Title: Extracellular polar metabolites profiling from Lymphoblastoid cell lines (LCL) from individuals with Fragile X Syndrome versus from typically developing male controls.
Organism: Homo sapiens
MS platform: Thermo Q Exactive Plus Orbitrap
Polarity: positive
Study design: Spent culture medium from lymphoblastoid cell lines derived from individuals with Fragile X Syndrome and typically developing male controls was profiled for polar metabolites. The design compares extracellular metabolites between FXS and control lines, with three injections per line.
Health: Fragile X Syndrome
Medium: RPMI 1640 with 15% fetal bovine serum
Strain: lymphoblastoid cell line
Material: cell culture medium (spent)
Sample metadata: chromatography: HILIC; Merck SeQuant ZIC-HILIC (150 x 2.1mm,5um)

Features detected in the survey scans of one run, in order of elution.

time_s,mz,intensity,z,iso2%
733,121.076,2.6e4,-,-
733,215.157,2.6e4,-,-
733,686.201,2.6e4,-,-
733,163.123,2.4e4,-,-
733,206.190,2.4e4,-,-
733,214.099,2.4e4,-,-
735,178.086,3.2e4,-,-
735,180.904,3.1e4,-,-
735,131.081,2.5e4,-,-
735,155.047,2.3e4,-,-
736,124.041,1.7e5,-,-
736,223.954,7.2e4,-,-
736,226.904,3.5e4,-,-
736,212.212,2.7e4,-,-
736,123.081,2.5e4,-,-
738,190.097,3.5e4,-,-
738,164.120,2.7e4,-,-
738,206.139,2.6e4,-,-
738,281.939,2.6e4,-,-
738,151.035,2.6e4,-,-
738,209.154,2.4e4,-,-
739,222.920,6.0e4,-,-
739,487.213,5.9e4,-,-
739,347.142,3.3e4,-,-
739,154.922,3.1e4,-,-
739,170.154,1.9e4,-,-
741,325.160,1.0e5,-,-
741,181.031,3.5e4,-,-
741,84.056,2.5e4,-,-
741,197.153,2.4e4,-,-
742,97.992,5.0e4,-,-
742,129.139,2.8e4,-,-
742,89.073,2.6e4,-,-
743,164.107,3.3e4,-,-
743,188.129,2.7e4,-,-
743,165.070,2.5e4,-,-
743,134.071,2.5e4,-,-
745,110.097,2.9e4,-,-
745,107.967,2.9e4,-,-
745,79.022,2.4e4,-,-
